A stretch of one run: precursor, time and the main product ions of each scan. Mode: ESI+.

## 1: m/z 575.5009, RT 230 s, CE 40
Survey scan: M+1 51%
57.0707: 28,
81.0703: 49,
95.0860: 29,
210.2202: 28,
211.9807: 26,
213.2469: 26,
240.9229: 23,
300.9159: 24,
300.9751: 44,
575.5010: 100

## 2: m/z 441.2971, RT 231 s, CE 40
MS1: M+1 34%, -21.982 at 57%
67.9307: 12,
86.0965: 14,
202.0265: 17,
218.0523: 13,
300.9726: 25,
306.9963: 14,
441.2937: 100

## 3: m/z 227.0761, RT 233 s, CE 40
55.9352: 30,
84.0814: 3,
90.9771: 4,
130.9816: 9,
144.9976: 11,
165.9015: 3,
166.9456: 4,
167.0704: 6,
168.9254: 7,
169.9329: 8,
181.9335: 3,
183.9122: 100,
185.0285: 10,
185.9286: 6,
186.9361: 6,
187.0451: 4,
194.9414: 3,
196.9199: 7,
201.9229: 46,
201.9437: 3,
203.9385: 10,
208.8845: 3,
208.9572: 3,
209.9285: 7,
211.9067: 3,
213.9228: 11,
219.9330: 13,
227.0747: 3

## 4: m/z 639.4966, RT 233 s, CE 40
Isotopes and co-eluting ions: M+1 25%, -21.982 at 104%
127.1563: 12,
216.0901: 100,
216.1151: 21,
229.1428: 12,
300.9501: 19,
400.6620: 13,
639.4954: 77

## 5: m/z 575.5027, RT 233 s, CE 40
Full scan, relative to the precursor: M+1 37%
67.0545: 31,
76.0566: 20,
81.0702: 24,
95.0858: 26,
179.9022: 23,
213.2143: 22,
300.9696: 65,
575.5060: 100

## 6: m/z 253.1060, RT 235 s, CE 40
55.9352: 5,
72.9378: 3,
90.9770: 2,
95.0858: 2,
99.0445: 2,
117.0550: 4,
136.0618: 100,
137.0664: 84,
167.8673: 1,
180.8893: 4,
183.9133: 4,
197.8915: 5,
208.8830: 4,
208.9855: 3,
210.8850: 3,
213.9235: 8,
222.8849: 4,
225.9602: 1,
226.8958: 2,
231.9334: 2,
235.8706: 2,
238.8793: 4

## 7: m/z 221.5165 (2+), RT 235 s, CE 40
55.9352: 4,
58.0659: 100,
59.0692: 3,
72.9379: 3,
74.0608: 4,
90.9481: 3,
104.1073: 6,
111.0803: 2,
118.9427: 2,
130.0647: 3,
132.0444: 3,
132.9793: 2,
146.0602: 3,
148.0757: 7,
158.0600: 6,
160.0760: 7,
175.0870: 10,
175.9782: 3

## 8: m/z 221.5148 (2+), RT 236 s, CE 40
55.9351: 3,
58.0658: 100,
59.0690: 3,
74.0606: 4,
90.9480: 3,
104.1072: 9,
105.9348: 2,
111.0804: 3,
118.9424: 3,
130.0652: 3,
132.0444: 3,
148.0755: 6,
157.0763: 3,
158.0603: 6,
160.0759: 7,
161.9610: 3,
175.0872: 11,
175.1486: 2,
175.9769: 3,
193.1595: 3,
202.8958: 2

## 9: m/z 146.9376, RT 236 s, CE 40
56.9429: 53,
62.3769: 87,
62.4807: 41,
71.7462: 42,
78.9332: 48,
90.9480: 100,
121.1787: 42

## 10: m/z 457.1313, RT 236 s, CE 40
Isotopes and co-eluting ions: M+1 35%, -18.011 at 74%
188.8223: 6,
214.0389: 9,
214.0599: 100,
300.9561: 26,
457.1333: 55

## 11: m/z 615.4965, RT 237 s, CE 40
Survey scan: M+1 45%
57.3505: 13,
71.8709: 13,
76.2116: 14,
101.8296: 14,
141.4283: 13,
216.5183: 100,
257.4271: 13,
300.9798: 28,
366.0503: 16,
615.4951: 94

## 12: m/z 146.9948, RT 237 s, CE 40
62.3741: 68,
90.9481: 100,
96.7320: 53

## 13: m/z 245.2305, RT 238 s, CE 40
55.9352: 34,
59.0320: 9,
61.0113: 6,
73.0474: 8,
75.0266: 9,
77.0424: 8,
86.0967: 6,
91.0580: 9,
93.0370: 7,
168.9252: 10,
169.9332: 9,
183.9124: 100,
185.9289: 9,
186.9367: 8,
188.9492: 10,
201.9231: 39,
202.9650: 14,
203.9395: 14,
209.9287: 7,
213.9227: 34,
213.9603: 7,
217.9541: 7,
218.8677: 6,
219.9343: 9,
227.9387: 60,
229.9180: 6,
231.9329: 10,
245.2275: 37

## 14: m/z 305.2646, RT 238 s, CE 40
51.9409: 2,
55.0550: 2,
55.9352: 2,
98.0603: 2,
127.0391: 15,
151.0394: 2,
158.0815: 3,
174.0388: 100,
179.0344: 5,
215.8837: 3,
215.9199: 7,
215.9610: 3,
218.8694: 8,
261.8943: 2,
273.8903: 5,
300.9600: 3,
305.2674: 3

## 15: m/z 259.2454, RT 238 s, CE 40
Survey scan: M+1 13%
51.9408: 18,
55.9351: 35,
59.0320: 70,
61.0110: 19,
72.9377: 20,
73.0475: 42,
75.0268: 51,
77.0424: 44,
91.0581: 51,
93.0371: 45,
105.0730: 26,
168.9262: 13,
183.9122: 81,
188.8972: 16,
201.9231: 25,
202.9116: 48,
203.8836: 11,
208.8824: 17,
213.9223: 22,
218.8676: 26,
218.8901: 12,
219.8957: 18,
219.9215: 32,
220.9221: 13,
227.9386: 41,
231.9333: 12,
244.9255: 11,
245.2299: 100

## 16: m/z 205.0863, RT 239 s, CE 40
58.0659: 100,
108.0810: 3,
146.0598: 3,
190.9975: 5,
191.9723: 3

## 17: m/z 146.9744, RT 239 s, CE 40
62.4252: 100,
90.3565: 61,
90.6061: 61,
90.9482: 81,
117.5559: 51,
141.5922: 55

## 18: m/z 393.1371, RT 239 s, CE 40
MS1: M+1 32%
174.9000: 4,
193.8556: 3,
217.1484: 5,
217.1737: 24,
300.9724: 6,
320.8287: 4,
393.1367: 100

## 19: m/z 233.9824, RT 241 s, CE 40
51.9406: 11,
55.9351: 35,
72.9378: 20,
90.9481: 22,
105.9799: 18,
113.9845: 9,
117.9798: 17,
119.9955: 17,
125.9849: 11,
131.0001: 66,
131.9952: 10,
140.0007: 14,
142.0163: 13,
143.9957: 44,
155.9952: 14,
158.0114: 18,
159.9906: 11,
161.9603: 9,
163.9867: 10,
164.9565: 14,
177.9563: 39,
186.0072: 34,
188.0222: 100,
202.8953: 9,
204.0173: 19,
206.0329: 22,
220.8841: 10,
220.9065: 12

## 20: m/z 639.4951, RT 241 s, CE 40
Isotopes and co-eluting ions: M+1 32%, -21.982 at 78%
128.0746: 10,
300.9760: 23,
417.3217: 14,
475.2281: 14,
494.3534: 14,
639.4949: 100

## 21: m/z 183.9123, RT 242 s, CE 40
55.9352: 6,
67.0547: 1,
69.0343: 2,
83.0498: 1,
85.0288: 1,
86.0969: 2,
95.0495: 2,
104.1071: 2,
105.0339: 13,
105.9350: 4,
106.0370: 4,
107.9330: 1,
109.0289: 1,
120.0446: 1,
123.9456: 2,
124.0385: 1,
124.9996: 2,
129.9853: 2,
138.0547: 4,
138.9810: 2,
144.0017: 2,
148.0393: 60,
149.9614: 1,
151.9648: 1,
152.0709: 1,
166.0500: 100,
166.0848: 1,
183.9124: 23

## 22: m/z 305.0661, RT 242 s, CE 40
55.9351: 4,
72.9378: 3,
127.0391: 17,
174.0387: 100,
179.0340: 6,
215.8831: 3,
215.9250: 10,
218.8683: 6,
236.8788: 3,
263.9041: 4,
269.0490: 3,
276.9079: 4,
291.8990: 5,
300.9560: 6,
305.0685: 10

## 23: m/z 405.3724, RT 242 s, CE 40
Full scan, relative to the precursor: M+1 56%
57.0707: 33,
129.8369: 21,
182.0548: 19,
300.9686: 34,
405.3746: 100

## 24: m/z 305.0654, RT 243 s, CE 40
51.9406: 3,
55.9350: 4,
57.9126: 2,
76.9005: 2,
104.0665: 2,
127.0392: 16,
139.0382: 3,
151.0387: 3,
160.0750: 3,
174.0387: 100,
179.0336: 4,
218.8693: 7,
300.9780: 11,
305.0660: 7

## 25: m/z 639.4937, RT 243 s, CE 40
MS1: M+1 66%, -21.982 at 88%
287.7064: 15,
300.9646: 45,
303.9785: 14,
639.4973: 100

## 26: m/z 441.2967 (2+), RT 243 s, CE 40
62.3704: 19,
92.1494: 10,
98.5800: 11,
107.3789: 12,
117.3950: 11,
216.9153: 96,
218.8426: 11,
300.9625: 28,
413.3269: 11,
441.2974: 100

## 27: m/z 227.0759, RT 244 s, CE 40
55.9352: 34,
90.9772: 5,
112.9715: 3,
130.9819: 12,
144.9975: 13,
165.9023: 3,
167.0707: 4,
168.9253: 8,
169.9326: 7,
181.9338: 4,
183.9124: 100,
184.9706: 4,
185.0291: 15,
185.9292: 6,
186.9363: 5,
187.0453: 6,
196.9194: 7,
201.9229: 52,
201.9431: 3,
203.9391: 10,
208.8851: 3,
209.9281: 8,
212.9655: 4,
213.9225: 12,
214.9312: 3,
217.1710: 12,
219.9337: 17,
227.0745: 4

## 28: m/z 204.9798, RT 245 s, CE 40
58.0659: 100,
108.0812: 3,
146.0601: 3,
159.0806: 2,
190.9965: 5

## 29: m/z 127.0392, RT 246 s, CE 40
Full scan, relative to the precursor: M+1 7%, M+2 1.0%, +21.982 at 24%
70.7708: 20,
117.0400: 49,
123.9960: 24,
127.0392: 100

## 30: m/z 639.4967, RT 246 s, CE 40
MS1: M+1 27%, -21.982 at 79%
106.0482: 9,
196.0863: 10,
216.2129: 100,
240.1950: 12,
256.0080: 13,
300.9695: 31,
307.1346: 11,
335.3431: 12,
379.9486: 10,
586.2623: 11,
639.4994: 75

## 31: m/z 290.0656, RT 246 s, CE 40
51.9409: 7,
55.9352: 11,
72.0822: 6,
72.9379: 14,
159.0280: 95,
171.1376: 8,
174.0389: 100,
190.8732: 7,
191.8821: 12,
208.8839: 16,
214.1655: 77,
214.1915: 36,
218.8695: 28,
220.8843: 10,
225.8874: 9,
276.8729: 16

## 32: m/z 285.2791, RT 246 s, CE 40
52.0615: 5,
55.9351: 7,
57.0706: 7,
72.9377: 6,
93.0701: 4,
133.0648: 5,
135.0303: 8,
142.9490: 5,
142.9627: 5,
152.0568: 100,
153.0611: 77,
180.8890: 9,
197.8914: 6,
198.8552: 5,
208.8837: 17,
215.8213: 11,
215.8463: 40,
226.8943: 17,
242.0580: 50,
270.0525: 26,
270.8385: 23

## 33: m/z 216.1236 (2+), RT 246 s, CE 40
55.9352: 88,
72.9374: 31,
110.0803: 21,
114.9839: 27,
130.9799: 40,
138.9944: 33,
156.9796: 63,
157.0271: 26,
158.9752: 25,
160.9175: 36,
170.9147: 75,
171.9218: 24,
174.9709: 28,
174.9889: 42,
176.9842: 40,
181.9172: 63,
185.9091: 31,
187.9300: 25,
188.9254: 69,
198.0779: 25,
198.1135: 23,
199.9289: 33,
202.9639: 100,
203.9149: 44,
216.1231: 88,
262.0316: 24,
300.9516: 45,
300.9869: 30

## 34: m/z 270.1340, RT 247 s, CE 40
55.9353: 40,
57.9357: 47,
69.0710: 18,
72.0816: 35,
84.9601: 24,
147.1360: 22,
181.0502: 34,
183.9127: 39,
186.9360: 19,
196.9211: 29,
197.8767: 29,
199.8926: 26,
201.9231: 23,
208.8832: 19,
226.8947: 19,
241.9546: 19,
253.8659: 22,
255.8821: 100,
270.1341: 35

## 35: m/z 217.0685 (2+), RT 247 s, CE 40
55.9352: 13,
105.0337: 7,
114.9483: 9,
114.9843: 21,
130.9791: 35,
132.9945: 9,
138.9945: 22,
140.9639: 10,
158.9743: 100,
159.9466: 8,
160.9173: 10,
170.9139: 12,
172.9907: 12,
173.9982: 9,
174.9867: 8,
176.9847: 45,
177.9560: 26,
183.9123: 61,
186.9696: 7,
188.9255: 19,
199.9435: 13,
201.9229: 29,
202.9639: 38,
203.0181: 7,
214.8698: 17,
214.8959: 26,
217.0678: 18,
300.9594: 11

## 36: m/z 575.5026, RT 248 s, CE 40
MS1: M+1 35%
81.0706: 25,
95.0858: 32,
161.9561: 22,
195.7860: 23,
231.0516: 24,
300.9685: 44,
477.5403: 26,
575.5009: 100

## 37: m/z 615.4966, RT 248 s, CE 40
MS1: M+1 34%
58.0555: 13,
67.0302: 13,
218.8982: 24,
218.9245: 46,
300.9776: 22,
572.2631: 13,
615.4942: 100

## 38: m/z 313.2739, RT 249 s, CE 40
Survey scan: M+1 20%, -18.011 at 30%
57.0342: 19,
57.0706: 37,
69.0704: 15,
71.0862: 17,
85.1020: 19,
181.0505: 26,
215.7650: 41,
215.8080: 13,
232.9332: 12,
283.8727: 16,
300.9633: 23,
313.2723: 100

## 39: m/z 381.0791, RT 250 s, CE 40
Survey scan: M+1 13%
218.9049: 89,
300.9495: 34,
381.0796: 100

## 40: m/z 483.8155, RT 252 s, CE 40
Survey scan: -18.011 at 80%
62.3901: 9,
103.4466: 10,
149.3870: 9,
167.6639: 10,
215.4503: 11,
215.4743: 100,
300.9534: 29,
465.7990: 10

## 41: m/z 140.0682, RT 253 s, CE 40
94.9783: 36,
125.0235: 100,
130.9817: 67

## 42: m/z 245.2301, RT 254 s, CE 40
55.9352: 33,
59.0319: 15,
72.9380: 7,
73.0474: 12,
75.0267: 10,
77.0421: 10,
84.9605: 8,
91.0579: 13,
93.0373: 12,
168.9254: 8,
169.9331: 10,
174.9335: 6,
183.9125: 100,
185.9284: 14,
186.9362: 8,
188.9487: 10,
201.9224: 41,
202.9645: 16,
203.9396: 15,
209.9283: 10,
213.9232: 37,
219.9335: 7,
220.8836: 6,
227.9389: 68,
231.9349: 15,
231.9696: 8,
234.9527: 9,
245.2273: 41

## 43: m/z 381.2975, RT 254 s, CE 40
61.9063: 16,
215.8994: 100,
215.9259: 59,
300.9549: 27,
381.2978: 80

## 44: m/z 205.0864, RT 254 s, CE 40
58.0658: 100,
108.0810: 3,
145.9670: 2,
146.0599: 3,
177.9570: 2,
190.9966: 5,
191.9723: 2

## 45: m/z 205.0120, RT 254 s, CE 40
58.0659: 100,
108.0812: 3,
146.0598: 3,
190.9964: 4,
205.0132: 4

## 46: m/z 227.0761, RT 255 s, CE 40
55.9352: 30,
90.9769: 6,
116.9659: 3,
130.9822: 9,
144.9978: 12,
167.0706: 4,
167.9178: 2,
168.9248: 6,
169.9331: 7,
174.9844: 2,
181.9333: 3,
183.9124: 100,
184.9701: 4,
185.0289: 10,
185.9284: 5,
186.9356: 4,
187.0457: 7,
196.9196: 6,
201.9229: 52,
203.9392: 11,
209.9284: 9,
211.9058: 2,
212.9657: 3,
213.9229: 11,
214.9317: 3,
217.0036: 11,
219.9339: 13,
227.0740: 3

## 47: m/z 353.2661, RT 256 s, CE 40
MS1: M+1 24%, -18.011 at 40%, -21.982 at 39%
84.8804: 16,
216.0888: 100,
216.1153: 59,
255.9579: 16,
300.9432: 19,
300.9765: 24,
353.2658: 61

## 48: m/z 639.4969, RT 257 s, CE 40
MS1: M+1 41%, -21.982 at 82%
80.0976: 13,
89.0051: 15,
251.2258: 14,
283.2823: 14,
300.9547: 26,
314.1479: 13,
493.8677: 13,
552.3765: 14,
639.4982: 100

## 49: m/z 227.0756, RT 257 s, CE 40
55.9352: 29,
69.0702: 3,
90.9773: 6,
130.9822: 10,
144.9975: 9,
165.9018: 3,
167.0701: 5,
168.9246: 7,
169.9332: 7,
181.9334: 3,
183.9123: 100,
184.9687: 3,
185.0285: 11,
185.9278: 6,
186.9360: 4,
187.0442: 4,
196.9196: 6,
199.9444: 2,
201.9016: 3,
201.9227: 49,
203.9386: 10,
209.0796: 2,
209.9282: 9,
211.9080: 3,
212.9645: 3,
213.9224: 13,
214.9311: 2,
219.9332: 14

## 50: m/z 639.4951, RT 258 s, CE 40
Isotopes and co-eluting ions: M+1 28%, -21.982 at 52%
52.4042: 11,
62.3699: 17,
75.4951: 14,
93.7991: 12,
147.5004: 15,
217.1423: 100,
300.9655: 32,
326.4966: 12,
336.5749: 12,
639.4949: 87

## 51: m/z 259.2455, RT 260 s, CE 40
55.9352: 27,
59.0319: 66,
61.0113: 17,
72.9378: 21,
73.0476: 39,
74.0244: 13,
75.0268: 39,
77.0424: 30,
84.9602: 12,
91.0579: 43,
93.0370: 35,
105.0736: 20,
133.1048: 14,
145.1048: 12,
183.9124: 66,
188.8980: 15,
201.9243: 22,
202.9115: 50,
208.8849: 19,
213.9232: 11,
220.9234: 12,
227.9388: 36,
230.9082: 21,
240.8817: 15,
245.2296: 100,
245.9488: 12,
248.9420: 17,
259.2438: 17

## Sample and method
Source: Triticum aestivum
Instrument: Thermo Q Exactive HF-X Orbitrap
Material: grain
Method: positive polarity, C18
Extract: 80% methanol
Strain: Zhengmai 7698
Run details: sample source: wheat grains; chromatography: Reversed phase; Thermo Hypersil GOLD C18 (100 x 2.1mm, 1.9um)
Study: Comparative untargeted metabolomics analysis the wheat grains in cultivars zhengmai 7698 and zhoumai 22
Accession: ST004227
